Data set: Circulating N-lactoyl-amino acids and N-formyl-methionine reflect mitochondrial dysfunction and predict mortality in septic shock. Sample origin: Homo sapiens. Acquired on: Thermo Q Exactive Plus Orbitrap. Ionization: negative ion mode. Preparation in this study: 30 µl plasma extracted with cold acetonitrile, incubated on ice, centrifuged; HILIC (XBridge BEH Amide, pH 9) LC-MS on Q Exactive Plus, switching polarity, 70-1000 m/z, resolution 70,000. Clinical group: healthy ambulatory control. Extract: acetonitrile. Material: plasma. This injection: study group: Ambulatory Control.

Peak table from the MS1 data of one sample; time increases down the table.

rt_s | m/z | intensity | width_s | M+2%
121 | 271.094 | 3.7e4 | 7 | -
121 | 437.290 | 3.4e4 | 12 | -
121 | 194.044 | 3.0e4 | 17 | -
122 | 115.043 | 1.1e5 | 16 | -
122 | 115.046 | 4.9e4 | 13 | -
122 | 176.072 | 3.7e4 | 16 | -
122 | 163.051 | 3.6e4 | 13 | -
122 | 132.900 | 3.2e4 | 14 | -
122 | 141.056 | 3.2e4 | 26 | -
123 | 173.045 | 1.2e5 | 11 | -
123 | 233.067 | 1.0e5 | 12 | -
123 | 412.985 | 8.0e4 | 6 | -
123 | 410.987 | 7.4e4 | 6 | -
123 | 460.166 | 4.6e4 | 22 | -
123 | 139.004 | 4.5e4 | 14 | -
123 | 165.894 | 3.9e4 | 16 | -
123 | 124.052 | 3.4e4 | 14 | -
124 | 127.076 | 2.7e5 | 14 | -
124 | 160.106 | 9.1e4 | 28 | -
124 | 142.087 | 3.7e4 | 24 | -
125 | 147.045 | 8.6e4 | 19 | -
125 | 78.917 | 7.6e4 | 8 | -
125 | 293.008 | 5.2e4 | 17 | -
125 | 139.040 | 5.0e4 | 19 | -
125 | 145.041 | 3.7e4 | 47 | -
125 | 411.056 | 3.2e4 | 13 | -
125 | 253.967 | 3.0e4 | 5 | -
125 | 857.519 | 3.0e4 | 10 | -
127 | 115.004 | 3.2e5 | 13 | -
127 | 114.986 | 2.2e5 | 16 | -
127 | 127.040 | 1.9e5 | 40 | -
127 | 181.842 | 1.8e5 | 16 | -
127 | 160.843 | 1.3e5 | 11 | -
127 | 214.018 | 1.1e5 | 17 | -
127 | 602.285 | 9.4e4 | 14 | -
127 | 604.281 | 9.0e4 | 16 | -
127 | 218.896 | 7.2e4 | 11 | -
127 | 303.681 | 5.7e4 | 14 | -
127 | 224.763 | 5.3e4 | 17 | -
127 | 182.840 | 4.2e4 | 13 | -
127 | 192.944 | 4.1e4 | 14 | -
127 | 415.055 | 4.0e4 | 12 | -
127 | 243.766 | 3.8e4 | 11 | -
127 | 479.148 | 3.7e4 | 7 | -
127 | 338.008 | 3.6e4 | 12 | -
127 | 160.922 | 3.4e4 | 13 | -
127 | 248.768 | 3.1e4 | 13 | -
127 | 442.054 | 3.0e4 | 12 | -
128 | 339.002 | 2.8e5 | 12 | -
128 | 180.827 | 2.4e5 | 12 | -
128 | 598.252 | 2.0e5 | 13 | 86
128 | 207.066 | 1.2e5 | 22 | -
128 | 471.211 | 1.0e5 | 10 | 99
128 | 561.207 | 7.8e4 | 12 | -
128 | 169.850 | 7.4e4 | 17 | -
128 | 78.896 | 7.3e4 | 10 | -
128 | 147.066 | 6.4e4 | 12 | -
128 | 167.852 | 4.6e4 | 18 | -
128 | 291.010 | 4.4e4 | 17 | -
128 | 190.946 | 3.7e4 | 17 | -
128 | 437.133 | 3.6e4 | 11 | -
128 | 417.052 | 3.5e4 | 13 | -
128 | 216.898 | 3.3e4 | 7 | -
128 | 477.149 | 3.2e4 | 10 | -
128 | 226.961 | 3.2e4 | 7 | -
128 | 861.550 | 3.1e4 | 7 | -
129 | 574.252 | 5.0e5 | 14 | 96
129 | 182.825 | 4.2e5 | 12 | -
129 | 184.823 | 2.2e5 | 11 | -
129 | 563.204 | 8.9e4 | 12 | -
129 | 602.263 | 8.7e4 | 14 | -
129 | 162.841 | 7.5e4 | 10 | -
129 | 158.845 | 7.0e4 | 10 | -
129 | 540.092 | 6.7e4 | 10 | -
129 | 391.026 | 5.8e4 | 14 | -
129 | 198.799 | 5.0e4 | 10 | -
129 | 542.090 | 4.9e4 | 12 | -
129 | 224.963 | 3.9e4 | 8 | -
129 | 220.894 | 3.7e4 | 8 | -
129 | 200.797 | 3.4e4 | 5 | -
129 | 413.054 | 3.4e4 | 11 | -
129 | 567.255 | 3.3e4 | 11 | -
129 | 305.679 | 3.1e4 | 13 | -
129 | 331.130 | 3.0e4 | 17 | -
129 | 286.740 | 3.0e4 | 10 | -
130 | 337.004 | 3.0e5 | 12 | -
130 | 179.844 | 1.6e5 | 16 | -
130 | 531.179 | 9.8e4 | 14 | -
130 | 176.850 | 9.3e4 | 14 | -
130 | 529.181 | 8.8e4 | 14 | -
130 | 186.122 | 7.9e4 | 19 | -
130 | 600.268 | 6.8e4 | 13 | -
130 | 177.870 | 5.2e4 | 7 | -
130 | 393.024 | 5.1e4 | 12 | -
130 | 257.078 | 5.1e4 | 12 | -
130 | 624.249 | 4.5e4 | 13 | -
130 | 622.252 | 4.2e4 | 13 | -
130 | 528.309 | 4.0e4 | 28 | -
130 | 220.767 | 3.6e4 | 16 | -
130 | 162.920 | 3.2e4 | 12 | -
131 | 100.004 | 3.6e5 | 16 | -
131 | 80.893 | 8.3e4 | 7 | -
131 | 252.088 | 3.6e4 | 20 | -
131 | 207.051 | 3.1e4 | 14 | -
133 | 72.993 | 6.4e5 | 17 | -
133 | 78.921 | 1.9e5 | 8 | -
133 | 80.919 | 1.8e5 | 11 | -
133 | 232.975 | 1.4e5 | 10 | -
133 | 230.978 | 1.3e5 | 10 | -
133 | 80.920 | 8.8e4 | 10 | -
133 | 301.683 | 5.0e4 | 14 | -
133 | 261.008 | 3.2e4 | 14 | -
133 | 158.090 | 3.0e4 | 20 | -
133 | 194.057 | 3.0e4 | 10 | -
134 | 211.047 | 1.7e5 | 16 | -
134 | 528.216 | 7.3e4 | 10 | -
134 | 189.004 | 6.7e4 | 13 | -
134 | 78.922 | 6.1e4 | 10 | -
134 | 225.113 | 3.3e4 | 28 | -
135 | 211.073 | 5.0e5 | 12 | -
135 | 565.363 | 3.2e5 | 28 | -
135 | 469.227 | 2.9e5 | 26 | -
135 | 603.350 | 2.8e5 | 29 | -
135 | 563.347 | 2.7e5 | 26 | -
135 | 604.363 | 2.3e5 | 29 | -
135 | 568.362 | 1.6e5 | 30 | -
135 | 585.331 | 1.4e5 | 28 | -
135 | 244.968 | 1.4e5 | 10 | -
135 | 246.966 | 1.4e5 | 8 | -
135 | 626.346 | 1.2e5 | 29 | -
135 | 504.309 | 9.9e4 | 26 | -
135 | 526.218 | 7.7e4 | 10 | -
135 | 554.391 | 6.2e4 | 28 | -
135 | 506.324 | 5.9e4 | 25 | -
135 | 508.339 | 5.8e4 | 25 | -
135 | 91.056 | 5.4e4 | 18 | -
135 | 587.347 | 4.1e4 | 28 | -
135 | 197.057 | 4.0e4 | 10 | -
136 | 254.623 | 6.7e5 | 18 | -
136 | 111.020 | 2.5e5 | 13 | -
136 | 319.005 | 1.8e5 | 8 | -
136 | 321.003 | 1.6e5 | 7 | -
136 | 449.255 | 1.3e5 | 29 | -
136 | 316.019 | 1.1e5 | 6 | -
136 | 576.331 | 9.7e4 | 26 | -
136 | 318.017 | 9.6e4 | 7 | -
136 | 105.038 | 7.1e4 | 21 | -
136 | 222.765 | 6.5e4 | 18 | -
136 | 176.002 | 5.1e4 | 16 | -
136 | 140.986 | 4.1e4 | 17 | -
136 | 115.015 | 4.1e4 | 16 | -
136 | 435.252 | 3.8e4 | 31 | -
137 | 561.331 | 6.1e5 | 28 | -
137 | 124.040 | 5.8e5 | 17 | -
137 | 145.087 | 1.9e5 | 36 | -
137 | 106.044 | 1.1e5 | 16 | -
137 | 554.302 | 8.0e4 | 31 | -
137 | 554.382 | 6.4e4 | 16 | -
137 | 174.044 | 5.6e4 | 16 | -
137 | 558.333 | 5.1e4 | 34 | -
137 | 169.050 | 4.9e4 | 51 | -
137 | 183.027 | 3.5e4 | 13 | -
137 | 510.253 | 3.3e4 | 16 | -
137 | 554.310 | 3.2e4 | 12 | -
139 | 134.895 | 5.1e5 | 7 | -
139 | 136.892 | 1.5e5 | 7 | -
139 | 135.895 | 5.3e4 | 6 | -
139 | 535.315 | 5.0e4 | 27 | -
139 | 78.959 | 3.8e4 | 34 | -
139 | 263.060 | 3.4e4 | 29 | -
140 | 580.325 | 1.7e5 | 18 | -
140 | 409.236 | 9.9e4 | 34 | -
140 | 140.072 | 8.5e4 | 18 | -
140 | 564.331 | 7.3e4 | 25 | -
140 | 596.358 | 6.4e4 | 14 | -
140 | 198.114 | 6.2e4 | 29 | -
140 | 436.284 | 6.2e4 | 11 | -
140 | 566.384 | 4.9e4 | 19 | -
140 | 180.030 | 4.0e4 | 16 | -
140 | 433.236 | 3.6e4 | 30 | -
140 | 333.132 | 3.6e4 | 6 | -
140 | 243.018 | 3.5e4 | 17 | -
140 | 259.130 | 3.4e4 | 10 | -
140 | 239.129 | 3.2e4 | 17 | -
141 | 480.310 | 5.4e5 | 28 | -
141 | 556.326 | 5.0e5 | 31 | -
141 | 524.278 | 4.3e5 | 19 | -
141 | 540.331 | 2.7e5 | 29 | -
141 | 552.331 | 2.6e5 | 27 | -
141 | 479.298 | 1.9e5 | 18 | -
141 | 199.109 | 1.5e5 | 12 | -
141 | 194.046 | 1.3e5 | 21 | -
141 | 530.302 | 1.3e5 | 16 | 33
141 | 239.079 | 1.1e5 | 12 | -
141 | 351.121 | 9.6e4 | 12 | -
141 | 135.045 | 8.6e4 | 19 | -
141 | 526.294 | 7.6e4 | 22 | -
141 | 139.051 | 5.6e4 | 14 | -
141 | 121.077 | 3.4e4 | 11 | -
141 | 577.334 | 3.3e4 | 28 | -
142 | 129.019 | 7.3e5 | 15 | -
142 | 502.296 | 9.2e4 | 17 | -
142 | 223.134 | 6.9e4 | 19 | -
142 | 85.066 | 6.3e4 | 22 | -
142 | 357.207 | 6.1e4 | 25 | -
142 | 636.350 | 5.8e4 | 16 | -
142 | 277.052 | 4.3e4 | 10 | -
143 | 174.056 | 6.3e5 | 18 | -
143 | 181.051 | 2.3e5 | 21 | -
143 | 275.056 | 1.2e5 | 11 | -
143 | 237.125 | 4.8e4 | 11 | -
143 | 277.156 | 4.5e4 | 18 | -
143 | 195.139 | 4.2e4 | 18 | -
143 | 491.240 | 3.6e4 | 15 | -
145 | 478.295 | 7.1e5 | 21 | -
145 | 130.066 | 4.0e5 | 18 | -
145 | 173.046 | 1.1e5 | 17 | -
145 | 365.158 | 3.4e4 | 6 | -
145 | 360.045 | 3.3e4 | 7 | -
145 | 135.097 | 3.1e4 | 12 | -
146 | 119.050 | 2.0e5 | 22 | -
146 | 453.282 | 1.3e5 | 25 | -
146 | 276.994 | 8.1e4 | 13 | -
146 | 540.366 | 7.9e4 | 24 | -
146 | 498.263 | 5.8e4 | 16 | -
147 | 260.064 | 2.5e5 | 10 | -
147 | 526.315 | 2.1e5 | 26 | -
147 | 474.263 | 7.3e4 | 23 | -
147 | 278.993 | 6.3e4 | 13 | -
147 | 146.966 | 4.5e4 | 5 | -
147 | 233.045 | 4.5e4 | 24 | -
147 | 297.171 | 4.0e4 | 27 | -
148 | 169.123 | 1.3e5 | 25 | -
148 | 250.020 | 7.3e4 | 5 | -
148 | 241.108 | 4.6e4 | 23 | -
148 | 116.973 | 3.7e4 | 9 | -
150 | 223.001 | 4.3e4 | 6 | -
150 | 534.252 | 3.8e4 | 11 | -
150 | 163.965 | 3.1e4 | 14 | -
151 | 224.057 | 2.5e5 | 6 | -
151 | 263.044 | 1.5e5 | 9 | -
151 | 145.014 | 6.8e4 | 25 | -
151 | 249.024 | 4.4e4 | 8 | -
151 | 265.041 | 4.3e4 | 9 | -
151 | 509.300 | 3.0e4 | 23 | -
152 | 236.093 | 7.1e5 | 20 | -
152 | 452.279 | 5.3e5 | 23 | -
152 | 258.044 | 5.3e5 | 11 | -
152 | 145.051 | 3.4e5 | 10 | -
152 | 161.969 | 3.3e5 | 19 | -
152 | 187.024 | 3.3e5 | 10 | -
152 | 512.269 | 2.9e5 | 11 | -
152 | 353.073 | 2.5e5 | 8 | -
152 | 227.068 | 1.1e5 | 9 | -
152 | 106.059 | 8.6e4 | 14 | -
152 | 122.036 | 8.1e4 | 13 | -
152 | 256.628 | 7.2e4 | 23 | -
152 | 175.098 | 6.1e4 | 25 | -
152 | 269.027 | 6.0e4 | 9 | -
152 | 227.016 | 5.3e4 | 10 | -
152 | 198.992 | 4.6e4 | 19 | -
152 | 153.019 | 4.0e4 | 21 | -
152 | 156.955 | 3.4e4 | 9 | -
152 | 343.140 | 3.3e4 | 20 | -
152 | 287.089 | 3.3e4 | 8 | -
152 | 168.067 | 3.2e4 | 32 | -
152 | 196.062 | 3.2e4 | 9 | -
152 | 273.044 | 3.2e4 | 8 | -
152 | 369.047 | 3.0e4 | 5 | -
153 | 166.039 | 2.9e5 | 10 | -
153 | 143.071 | 2.6e5 | 19 | -
153 | 213.086 | 1.6e5 | 9 | -
153 | 175.985 | 1.0e5 | 9 | -
153 | 163.044 | 8.8e4 | 10 | -
153 | 254.961 | 8.4e4 | 11 | -
153 | 163.040 | 8.2e4 | 22 | -
153 | 97.030 | 7.1e4 | 22 | -
153 | 122.976 | 6.7e4 | 35 | -
153 | 144.996 | 6.1e4 | 14 | -
153 | 315.136 | 6.0e4 | 10 | -
153 | 187.061 | 5.6e4 | 18 | -
153 | 247.059 | 5.1e4 | 11 | -
153 | 155.035 | 5.1e4 | 18 | -
153 | 156.001 | 3.9e4 | 55 | -
153 | 330.115 | 3.8e4 | 6 | -
153 | 94.005 | 3.4e4 | 22 | -
153 | 180.067 | 3.3e4 | 17 | -
153 | 521.276 | 3.3e4 | 31 | -
155 | 195.066 | 4.5e5 | 11 | -
155 | 295.112 | 3.4e5 | 9 | -
155 | 139.007 | 3.3e5 | 15 | -
155 | 206.082 | 2.7e5 | 13 | -
155 | 288.620 | 2.7e5 | 10 | -
155 | 196.994 | 2.3e5 | 10 | -
155 | 176.984 | 2.1e5 | 10 | -
155 | 154.947 | 1.9e5 | 11 | -
155 | 103.015 | 1.9e5 | 8 | -
155 | 218.031 | 1.8e5 | 18 | -
155 | 84.009 | 1.8e5 | 57 | -
155 | 199.098 | 1.5e5 | 14 | -
155 | 117.929 | 1.4e5 | 16 | -
155 | 173.957 | 1.3e5 | 10 | -
155 | 181.010 | 1.3e5 | 10 | -
155 | 121.066 | 1.2e5 | 11 | -
155 | 328.162 | 1.2e5 | 9 | -
155 | 95.980 | 1.2e5 | 11 | -
155 | 247.045 | 1.2e5 | 8 | -
155 | 88.004 | 1.1e5 | 11 | -
155 | 208.062 | 1.1e5 | 13 | -
155 | 179.038 | 1.1e5 | 42 | -
155 | 157.051 | 1.1e5 | 22 | -
155 | 174.955 | 8.8e4 | 10 | -
155 | 473.145 | 8.4e4 | 23 | -
155 | 96.978 | 8.4e4 | 11 | -
155 | 232.979 | 8.1e4 | 11 | -
155 | 134.973 | 8.1e4 | 13 | -
155 | 102.020 | 8.1e4 | 16 | -
155 | 159.066 | 8.1e4 | 13 | -
155 | 199.007 | 7.3e4 | 13 | -
155 | 275.104 | 7.1e4 | 16 | -
155 | 309.207 | 7.1e4 | 14 | -
155 | 319.192 | 6.6e4 | 11 | -
155 | 187.098 | 6.5e4 | 14 | -
155 | 195.115 | 6.2e4 | 11 | -
155 | 169.087 | 6.2e4 | 24 | -
155 | 167.035 | 6.2e4 | 24 | -
155 | 205.034 | 6.2e4 | 10 | -
155 | 185.046 | 6.1e4 | 13 | -
155 | 184.000 | 5.9e4 | 10 | -
155 | 497.276 | 5.7e4 | 30 | -
155 | 87.019 | 5.7e4 | 33 | -
155 | 200.986 | 5.2e4 | 13 | -
155 | 229.145 | 5.2e4 | 51 | -
155 | 150.018 | 5.2e4 | 8 | -
155 | 225.077 | 4.8e4 | 15 | -
155 | 232.925 | 4.6e4 | 8 | -
155 | 230.103 | 4.5e4 | 15 | -
155 | 337.039 | 4.2e4 | 10 | -
155 | 190.051 | 4.1e4 | 13 | -
155 | 210.063 | 4.0e4 | 14 | -
155 | 185.013 | 4.0e4 | 15 | -
155 | 257.176 | 4.0e4 | 8 | -
155 | 128.010 | 4.0e4 | 16 | -
155 | 116.035 | 3.9e4 | 90 | -
155 | 269.140 | 3.8e4 | 10 | -
155 | 172.098 | 3.8e4 | 16 | -
155 | 114.028 | 3.7e4 | 21 | -
155 | 182.989 | 3.5e4 | 30 | -
155 | 179.035 | 3.3e4 | 18 | -
155 | 120.017 | 3.2e4 | 11 | -
155 | 186.114 | 3.2e4 | 11 | -
155 | 259.028 | 3.0e4 | 8 | -
155 | 179.071 | 3.0e4 | 10 | -
156 | 119.017 | 7.2e5 | 13 | -
156 | 202.109 | 5.7e5 | 13 | -
156 | 499.292 | 3.5e5 | 14 | -
156 | 76.970 | 3.3e5 | 11 | -
156 | 553.248 | 2.7e5 | 21 | -
156 | 209.046 | 2.7e5 | 13 | -
156 | 99.007 | 2.4e5 | 14 | -
156 | 127.999 | 1.8e5 | 16 | -
156 | 265.108 | 1.7e5 | 10 | -
156 | 514.285 | 1.7e5 | 14 | -
156 | 201.113 | 1.4e5 | 14 | -
156 | 204.971 | 1.2e5 | 11 | -
156 | 253.108 | 1.2e5 | 10 | -
156 | 367.104 | 9.3e4 | 14 | -
156 | 115.944 | 8.0e4 | 10 | -
156 | 389.092 | 7.1e4 | 13 | -
156 | 158.950 | 6.9e4 | 9 | -
156 | 170.082 | 6.7e4 | 11 | -
156 | 405.265 | 6.3e4 | 13 | -
156 | 166.051 | 6.3e4 | 15 | -
156 | 235.118 | 6.2e4 | 11 | -
156 | 246.981 | 6.2e4 | 11 | -
156 | 331.176 | 5.8e4 | 14 | -
156 | 185.082 | 5.7e4 | 13 | -
156 | 214.094 | 5.4e4 | 6 | -
156 | 261.044 | 5.4e4 | 15 | -
156 | 262.621 | 5.3e4 | 10 | -
156 | 227.093 | 5.0e4 | 14 | -
156 | 96.960 | 4.8e4 | 9 | -
156 | 197.093 | 4.7e4 | 21 | -
156 | 325.184 | 4.5e4 | 8 | -
156 | 112.015 | 4.3e4 | 11 | -
156 | 223.020 | 4.3e4 | 19 | -
156 | 311.169 | 4.0e4 | 8 | -
156 | 223.098 | 3.9e4 | 24 | -
156 | 101.007 | 3.8e4 | 11 | -
156 | 220.945 | 3.5e4 | 10 | -
156 | 285.207 | 3.5e4 | 14 | -
156 | 197.046 | 3.5e4 | 10 | -
156 | 503.323 | 3.3e4 | 39 | -
156 | 263.628 | 3.1e4 | 8 | -
157 | 112.004 | 1.6e5 | 10 | -
157 | 143.035 | 1.5e5 | 14 | -
157 | 161.056 | 1.2e5 | 13 | -
157 | 189.113 | 1.1e5 | 11 | -
157 | 180.034 | 1.1e5 | 10 | -
157 | 154.062 | 8.4e4 | 18 | -
